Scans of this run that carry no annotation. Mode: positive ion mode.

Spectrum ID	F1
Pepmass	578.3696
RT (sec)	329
m/z  Rel. Int.
57.9487  0.071
104.1090  0.925
129.0703  0.080
132.0995  0.230
184.0710  0.291
275.1066  0.078
293.1491  0.073
299.1150  0.073
347.1865  0.084
352.9319  0.078
361.2658  0.098
389.0894  0.098
406.3175  0.078
416.8229  0.112
418.2177  0.132
419.8554  0.127
437.8444  0.082
448.2030  0.077
450.2155  0.078
470.8557  0.084
471.0716  0.094
475.2405  0.107
495.8195  0.073
560.3589  0.610
561.3679  0.191
562.3782  0.096
576.3575  0.296
578.3674  1.000
$$$$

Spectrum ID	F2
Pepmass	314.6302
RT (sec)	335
m/z  Rel. Int.
123.1150  0.178
136.9317  1.000
154.9409  0.466
161.1285  0.180
177.1262  0.223
179.1423  0.735
192.9584  0.217
195.9920  0.144
203.1579  0.188
210.9680  0.257
211.9721  0.355
217.0637  0.132
224.0753  0.332
228.9779  0.251
246.9909  0.230
248.7201  0.144
249.9457  0.132
252.1062  0.501
252.2099  0.159
253.1242  0.132
254.1067  0.234
261.1175  0.261
271.1149  0.173
285.9986  0.184
289.1267  0.439
294.9213  0.246
303.2658  0.336
304.2687  0.175
$$$$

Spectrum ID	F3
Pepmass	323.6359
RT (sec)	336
m/z  Rel. Int.
123.0825  0.352
125.0002  0.227
136.9316  0.612
148.0344  0.227
154.9425  0.230
162.9467  0.447
166.9348  0.266
179.1405  1.000
180.9568  0.717
200.9570  0.217
216.9767  0.293
218.9783  0.303
226.8976  0.283
228.9794  0.290
233.0761  0.240
239.9361  0.217
240.0947  0.368
245.8784  0.230
252.1102  0.230
258.0431  0.312
267.1198  0.378
271.1163  0.250
283.1665  0.227
289.1263  0.312
293.1356  0.559
293.2094  0.517
295.1516  0.230
313.9155  0.240
$$$$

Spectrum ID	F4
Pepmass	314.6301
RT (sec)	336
m/z  Rel. Int.
136.9301  0.673
149.1310  0.260
155.0432  0.305
161.1311  0.273
171.1186  0.292
179.1427  1.000
180.1440  0.269
184.0714  0.413
192.9535  0.408
210.9706  0.287
216.9836  0.273
227.0902  0.260
233.0768  0.273
241.9001  0.265
243.0045  0.345
248.2182  0.260
252.1099  0.390
257.8993  0.278
261.1139  0.498
264.0529  0.269
271.1140  0.363
276.9100  0.561
280.1205  0.372
285.1469  0.292
285.9193  0.309
289.1305  0.404
294.9173  0.484
296.9061  0.265
$$$$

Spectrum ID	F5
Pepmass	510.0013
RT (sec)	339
m/z  Rel. Int.
164.0799  0.448
171.1107  0.400
303.1938  0.512
308.9071  0.464
333.1580  0.320
371.8736  0.392
382.8452  0.512
386.4714  0.472
388.8067  0.480
395.4829  0.432
417.1560  0.368
418.9994  0.352
422.8784  0.352
423.9391  0.384
424.4720  0.424
433.4790  0.424
436.8204  0.488
438.5358  0.408
442.1190  0.616
442.4780  0.839
442.9773  0.616
451.4952  0.808
476.8035  0.384
480.4901  0.592
481.9496  0.368
490.8112  0.352
498.4971  1.000
507.4950  0.960
$$$$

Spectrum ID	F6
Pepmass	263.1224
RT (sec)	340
m/z  Rel. Int.
91.0551  0.172
93.0697  0.167
97.0269  0.206
103.0221  0.189
118.0300  0.175
119.0201  0.219
119.0861  0.214
123.0708  0.172
128.0436  0.178
131.0013  1.000
135.1142  0.181
143.0043  0.270
148.0682  0.172
149.0125  0.489
150.0412  0.197
152.9903  0.186
156.0352  0.486
162.0088  0.186
177.0068  0.275
191.0206  0.286
203.0217  0.267
203.1426  0.194
207.0168  0.169
217.0839  0.178
221.0311  0.197
233.0431  0.178
237.9295  0.214
244.9238  0.261
$$$$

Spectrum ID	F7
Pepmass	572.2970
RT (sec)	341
m/z  Rel. Int.
118.0689  0.169
137.1005  0.164
173.0224  0.180
183.1151  0.161
188.1476  0.150
199.1469  0.150
200.0241  0.161
219.0184  0.188
229.1976  0.158
233.0310  0.164
261.1211  0.190
283.2165  0.161
289.1519  0.214
293.0558  0.399
307.1607  0.214
311.0656  0.153
321.3103  0.153
345.2422  0.185
370.0528  0.223
420.0674  0.156
424.7180  0.182
437.1942  1.000
438.1983  0.424
439.2131  0.166
440.2003  0.156
448.7892  0.156
451.4958  0.169
471.3350  0.156
$$$$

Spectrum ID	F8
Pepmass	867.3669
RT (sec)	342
m/z  Rel. Int.
107.9666  0.148
158.9707  0.129
162.0265  0.187
176.1773  0.138
223.1518  0.174
453.1667  1.000
454.1673  0.145
455.1696  0.212
456.1680  0.113
528.8849  0.113
533.2878  0.180
565.7172  0.106
590.7980  0.212
652.7819  0.109
674.6643  0.138
689.7281  0.113
690.7687  0.145
734.2073  0.116
736.6360  0.122
755.6627  0.090
760.7151  0.158
761.7914  0.158
775.7853  0.177
777.7433  0.106
781.2216  0.103
806.9795  0.087
807.3640  0.093
843.9898  0.090
$$$$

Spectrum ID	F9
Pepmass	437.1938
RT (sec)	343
m/z  Rel. Int.
111.0970  0.056
119.0857  0.043
169.0136  0.039
188.9210  0.044
199.9988  0.053
239.8706  0.051
250.1344  0.045
258.9612  0.039
261.1919  0.056
262.1093  0.050
279.0354  0.043
287.0375  0.051
301.2113  0.040
303.1259  0.090
304.1371  0.039
319.0596  0.047
319.8920  0.046
320.9251  0.061
325.1962  0.040
331.2173  0.051
339.1347  0.045
363.9299  0.071
364.3857  0.045
386.3618  0.045
407.3370  0.047
408.8285  0.056
418.8405  0.041
437.1916  1.000
$$$$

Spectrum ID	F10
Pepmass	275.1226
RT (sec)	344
m/z  Rel. Int.
92.0587  0.231
102.9697  0.221
105.0196  0.205
105.0707  0.429
118.0322  0.276
119.0159  0.224
119.0877  0.237
121.1071  0.212
124.0287  0.266
128.0211  0.202
128.9863  0.253
131.0022  1.000
138.0343  0.205
142.0758  0.353
143.0014  0.218
147.0322  0.401
149.0115  0.942
151.0522  0.208
155.1125  0.247
156.0365  0.920
165.0399  0.228
166.0834  0.205
177.0059  0.356
203.0237  0.343
212.9177  0.228
222.9928  0.208
232.9338  0.372
236.9196  0.218
$$$$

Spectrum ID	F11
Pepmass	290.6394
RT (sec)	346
m/z  Rel. Int.
91.0533  0.217
104.9991  0.196
139.0299  0.190
158.0441  0.181
162.9485  0.229
166.0591  0.289
170.9312  0.214
176.0401  0.184
181.1277  0.178
184.0743  1.000
186.8560  0.181
187.9021  0.190
190.0224  0.184
190.9629  0.199
191.9201  0.190
194.9121  0.181
195.1427  0.214
212.9230  0.229
214.9194  0.187
217.9884  0.181
239.1808  0.205
240.1006  0.361
240.9014  0.211
241.1013  0.202
242.2066  0.199
251.0941  0.196
281.1039  0.205
281.9187  0.202
$$$$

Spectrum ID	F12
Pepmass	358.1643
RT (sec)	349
m/z  Rel. Int.
121.1005  0.560
181.0419  0.596
189.0113  0.541
193.1599  0.863
196.1057  0.771
200.0439  0.633
201.0065  0.642
205.1028  0.633
210.0460  0.651
219.0507  0.605
229.0470  0.541
237.0641  0.578
237.2363  0.734
238.9868  0.541
245.0800  0.633
251.9002  0.569
257.9406  0.605
276.1230  0.670
277.1360  1.000
293.0535  0.918
293.1320  0.605
294.1005  0.587
307.9914  0.560
313.1541  0.587
315.8909  0.560
316.9055  0.707
338.0361  0.707
358.1653  0.569
$$$$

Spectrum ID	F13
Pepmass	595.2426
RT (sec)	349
m/z  Rel. Int.
112.9909  0.215
131.0039  0.253
158.9925  0.449
191.0239  0.153
203.0229  0.164
205.0258  0.250
217.0490  0.164
219.0209  0.288
225.1183  0.164
237.0279  0.161
275.0421  0.255
276.0464  0.237
277.0510  0.161
293.0551  1.000
311.0641  0.637
313.1459  0.669
314.1521  0.368
315.1602  0.288
371.2205  0.151
459.1952  0.172
461.1676  0.188
462.6519  0.156
465.8207  0.153
473.3247  0.169
502.0787  0.164
510.0658  0.161
549.2406  0.357
551.2490  0.148
$$$$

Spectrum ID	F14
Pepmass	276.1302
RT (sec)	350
m/z  Rel. Int.
98.9752  0.263
109.0228  0.094
112.9925  0.110
113.0227  0.094
116.0321  0.097
118.0275  0.096
131.0012  1.000
131.0827  0.096
140.0454  0.100
140.9826  0.201
147.0320  0.300
149.0119  0.424
151.0179  0.101
151.0620  0.113
156.0361  0.357
158.0312  0.104
158.9949  0.197
159.1171  0.101
166.0859  0.126
175.0236  0.101
177.0056  0.325
183.1205  0.098
191.0226  0.145
195.0232  0.098
203.0166  0.266
205.9559  0.097
215.0325  0.102
216.9269  0.146
$$$$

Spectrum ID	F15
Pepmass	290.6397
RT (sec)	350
m/z  Rel. Int.
104.1072  0.495
105.0737  0.139
112.9915  0.655
118.0760  0.135
130.0648  0.152
133.1011  0.179
136.9309  0.198
147.1229  0.154
158.0468  0.170
167.0422  0.241
180.9552  0.272
181.9724  0.158
184.0742  1.000
192.9583  0.266
198.9711  0.283
205.0601  0.200
210.9676  0.524
214.9129  0.216
228.9814  0.250
233.0866  0.268
236.9799  0.181
240.0289  0.189
240.0995  0.513
243.0023  0.212
252.0918  0.224
254.1225  0.229
258.0453  0.166
282.1318  0.139
$$$$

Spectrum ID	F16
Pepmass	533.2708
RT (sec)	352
m/z  Rel. Int.
104.1078  1.000
132.1038  0.695
173.0739  0.149
178.1052  0.433
182.9965  0.152
191.0193  0.140
228.0871  0.152
252.1338  0.140
262.9283  0.143
275.1691  0.174
276.1373  0.192
286.8856  0.165
298.9083  0.162
299.0976  0.143
349.9171  0.140
354.8636  0.207
362.1854  0.244
382.8334  0.134
393.1589  0.168
410.8549  0.159
431.4998  0.226
438.8482  0.201
446.8559  0.177
451.4956  0.168
460.3002  0.165
466.8304  0.140
510.4881  0.140
533.2717  0.933
$$$$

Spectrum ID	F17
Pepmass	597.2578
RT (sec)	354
m/z  Rel. Int.
112.9888  0.105
158.9956  0.331
177.0094  0.181
189.0089  0.095
191.0201  0.101
199.0287  0.182
201.0040  0.142
219.0197  0.193
255.0434  0.160
275.0441  0.422
281.9586  0.087
293.0547  0.611
294.0544  0.111
312.0693  0.143
315.1648  1.000
333.1729  0.182
334.1769  0.206
369.1653  0.090
376.2038  0.098
390.1955  0.087
415.1667  0.087
452.7230  0.117
476.3344  0.093
535.2903  0.095
536.2953  0.120
536.3226  0.089
551.2556  0.374
552.2511  0.184
$$$$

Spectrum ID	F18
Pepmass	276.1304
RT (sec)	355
m/z  Rel. Int.
91.0528  0.117
95.0849  0.175
97.0286  0.123
105.0691  0.148
112.9891  0.106
117.0701  0.137
119.0846  0.209
124.9917  0.183
130.0745  0.096
131.0017  1.000
131.0890  0.131
135.1160  0.106
143.0031  0.093
145.0983  0.094
147.0321  0.227
149.0125  0.641
156.0359  0.487
161.0684  0.171
161.1339  0.102
173.0141  0.172
177.0049  0.140
191.0261  0.193
195.0175  0.091
203.0264  0.131
212.9162  0.116
217.0414  0.187
227.0181  0.089
233.0330  0.124
$$$$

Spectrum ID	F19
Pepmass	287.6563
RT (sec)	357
m/z  Rel. Int.
97.1023  0.679
104.1119  1.000
112.9910  0.509
121.0656  0.509
136.0703  0.576
154.1277  0.490
157.0411  0.642
169.0552  0.613
171.0978  0.613
194.0434  0.623
205.1058  0.538
210.0549  0.566
219.9114  0.576
220.9368  0.528
221.0876  0.576
222.1068  0.481
227.0547  0.500
232.9340  0.538
241.1981  0.500
244.9183  0.481
247.9331  0.651
249.0594  0.604
256.1158  0.538
256.9063  0.566
260.9317  0.528
261.9196  0.613
263.0933  0.500
270.1809  0.538
$$$$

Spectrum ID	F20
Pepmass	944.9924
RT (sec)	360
m/z  Rel. Int.
107.9688  0.588
135.0508  0.718
136.0773  0.800
158.9633  0.588
181.0876  0.541
343.2192  0.435
390.2251  0.600
402.6515  0.459
417.2053  0.482
567.1057  0.635
636.2059  0.447
637.7631  0.318
640.3339  0.365
713.0458  0.471
713.1680  0.518
773.6646  0.482
787.1857  0.306
791.7823  0.341
796.6057  0.565
808.1227  0.529
814.7216  0.482
816.1821  0.624
830.8311  0.518
858.3962  0.447
921.7873  0.365
937.8812  0.318
940.9860  0.847
944.9819  1.000
$$$$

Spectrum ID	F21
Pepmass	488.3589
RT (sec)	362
m/z  Rel. Int.
101.9505  0.161
104.1081  0.583
132.1025  0.246
143.0075  0.164
157.0995  0.158
195.9834  0.177
239.1410  0.170
243.9072  0.173
264.1922  0.158
271.1339  0.252
284.1011  0.167
286.8728  0.192
295.3652  0.145
302.9102  0.186
303.1492  0.167
322.9039  0.186
329.1566  0.164
337.8903  0.208
348.0738  0.148
349.1068  0.192
367.1877  0.145
387.6819  0.151
398.8151  0.158
422.8382  0.196
454.3343  0.158
485.2942  0.151
485.8643  0.158
488.3606  1.000
$$$$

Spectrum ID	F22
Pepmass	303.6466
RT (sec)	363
m/z  Rel. Int.
104.1049  0.214
112.9917  0.179
124.9998  0.349
129.0681  0.128
131.0009  0.126
135.1201  0.120
137.0517  0.120
145.0998  0.122
148.0368  0.141
159.0863  0.126
163.0136  0.132
166.0640  0.195
181.0323  0.376
184.0739  0.857
221.1408  0.139
226.9046  0.132
227.0936  0.166
228.0964  0.143
228.9779  0.221
239.9262  0.151
240.1004  1.000
241.1022  0.221
245.9221  0.137
253.1369  0.145
259.9328  0.128
265.1535  0.122
281.0672  0.130
287.9927  0.122
$$$$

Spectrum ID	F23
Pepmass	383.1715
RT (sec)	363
m/z  Rel. Int.
104.1038  0.135
133.0965  0.130
142.9978  0.137
156.0377  0.146
161.0982  0.152
170.9962  0.141
191.0201  0.137
217.0427  0.137
220.0530  0.168
221.1195  1.000
223.1133  0.132
228.0622  0.135
237.0617  0.141
251.1302  0.139
292.8596  0.137
293.0575  0.210
293.1356  0.150
302.1443  0.598
303.1455  0.177
310.1854  0.166
311.0644  0.168
312.0635  0.148
323.2184  0.155
359.1055  0.137
364.8647  0.148
367.1916  0.172
381.1973  0.296
383.1698  0.232
$$$$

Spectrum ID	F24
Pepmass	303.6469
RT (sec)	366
m/z  Rel. Int.
104.1064  0.289
112.9917  0.427
118.9182  0.147
121.1003  0.199
125.0023  0.260
131.0848  0.126
136.9302  0.105
158.0397  0.103
162.9446  0.232
166.9991  0.110
180.9561  0.152
181.0239  0.347
184.0725  1.000
185.0773  0.142
185.9132  0.118
192.9566  0.333
210.9724  0.228
212.2415  0.236
224.1006  0.178
228.9774  0.330
240.0304  0.138
240.0999  0.295
241.1053  0.147
254.9949  0.115
258.0461  0.104
262.9247  0.111
265.1052  0.146
280.9005  0.112
$$$$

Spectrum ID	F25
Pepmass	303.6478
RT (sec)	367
m/z  Rel. Int.
104.1068  0.478
105.0737  0.121
112.9912  0.211
124.9987  0.149
131.0871  0.078
136.9315  0.203
158.0385  0.160
162.9454  0.311
163.0170  0.079
167.0482  0.083
172.9518  0.088
177.0573  0.081
180.9545  0.101
181.0243  0.110
181.0526  0.082
184.0736  1.000
185.0797  0.097
192.9543  0.232
208.0059  0.108
210.9665  0.161
212.2371  0.123
216.9776  0.078
226.9039  0.079
228.9766  0.120
236.9861  0.122
240.1001  0.259
254.9927  0.083
265.1079  0.104
$$$$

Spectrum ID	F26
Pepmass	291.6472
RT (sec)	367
m/z  Rel. Int.
95.0868  0.482
104.1065  0.354
112.9930  0.598
119.0918  0.408
121.0173  0.335
135.0771  0.329
139.0297  0.354
145.1068  0.439
148.0464  0.384
162.0062  0.494
177.0447  0.421
184.0692  1.000
192.9082  0.329
197.9102  0.335
203.0613  0.354
209.0548  0.372
214.1238  0.384
214.9167  0.354
217.1926  0.354
223.0667  0.372
224.8943  0.360
227.0993  0.348
234.9061  0.402
250.9483  0.342
254.9909  0.415
269.0172  0.348
272.9650  0.366
289.9343  0.360
$$$$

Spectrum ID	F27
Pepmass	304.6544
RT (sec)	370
m/z  Rel. Int.
104.1061  0.398
118.9203  0.210
119.0875  0.218
135.8613  0.229
136.9313  0.266
148.9462  0.207
162.1355  0.240
163.0110  0.218
166.0633  0.384
180.9590  0.398
181.0232  0.207
184.0733  1.000
198.9476  0.221
210.0662  0.310
210.9693  0.568
213.2599  0.229
217.0167  0.232
222.9557  0.203
224.9064  0.207
233.0876  0.232
239.9354  0.236
240.1020  0.679
244.9227  0.236
254.9894  0.354
281.8785  0.232
289.9209  0.221
296.0479  0.255
296.1476  0.221
$$$$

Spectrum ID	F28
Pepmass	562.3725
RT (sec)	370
m/z  Rel. Int.
104.1075  0.297
121.1005  0.110
132.1045  0.137
133.1034  0.115
140.1208  0.145
178.9380  0.132
185.0431  0.096
201.1686  0.184
220.9336  0.113
240.1049  0.157
311.3360  0.105
347.1754  0.150
378.8450  0.137
399.8923  0.120
403.8460  0.103
406.2292  0.118
424.8699  0.101
441.3495  0.140
458.8499  0.110
459.7840  0.125
479.2970  0.127
488.8161  0.101
515.8218  0.123
523.1566  0.145
541.0695  0.108
551.3720  0.098
559.4486  0.132
562.3746  1.000
$$$$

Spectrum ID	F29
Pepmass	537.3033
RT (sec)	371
m/z  Rel. Int.
95.0868  0.018
104.1057  0.026
110.9712  0.014
160.1219  0.015
185.0425  0.024
247.1436  0.013
247.1655  0.013
261.2207  0.017
263.2349  0.015
277.1406  0.026
293.0466  0.013
299.1182  0.015
305.3251  0.013
315.1999  0.018
329.0981  0.013
373.0334  0.015
375.2456  0.013
376.2460  0.016
394.8141  0.014
396.0567  0.023
401.8644  0.018
428.7715  0.018
469.0648  0.018
477.2829  0.015
526.9641  0.013
530.6895  0.014
535.6893  0.015
537.3040  1.000
$$$$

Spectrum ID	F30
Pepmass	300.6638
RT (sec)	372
m/z  Rel. Int.
95.0874  0.193
104.1082  1.000
107.0815  0.178
112.9905  0.453
121.0983  0.178
124.1173  0.208
124.9879  0.263
125.0948  0.178
130.1646  0.181
132.1017  0.601
147.1179  0.326
156.0582  0.208
159.1137  0.184
167.0194  0.184
167.0414  0.190
175.0905  0.317
193.1017  0.245
196.1251  0.242
221.0636  0.193
226.1028  0.184
230.0510  0.181
234.1364  0.652
235.1380  0.190
241.9339  0.187
243.1341  0.178
255.0909  0.193
289.0233  0.187
299.1354  0.190
$$$$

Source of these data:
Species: Acropora yongei
Instrument: maXis
Run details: method: C18 UPLC, positive ESI, maXis Q-TOF; extract: 70% methanol; material: coral tissue extract
Study: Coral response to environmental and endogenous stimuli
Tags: coral, bleaching, growth, ontogeny
MassIVE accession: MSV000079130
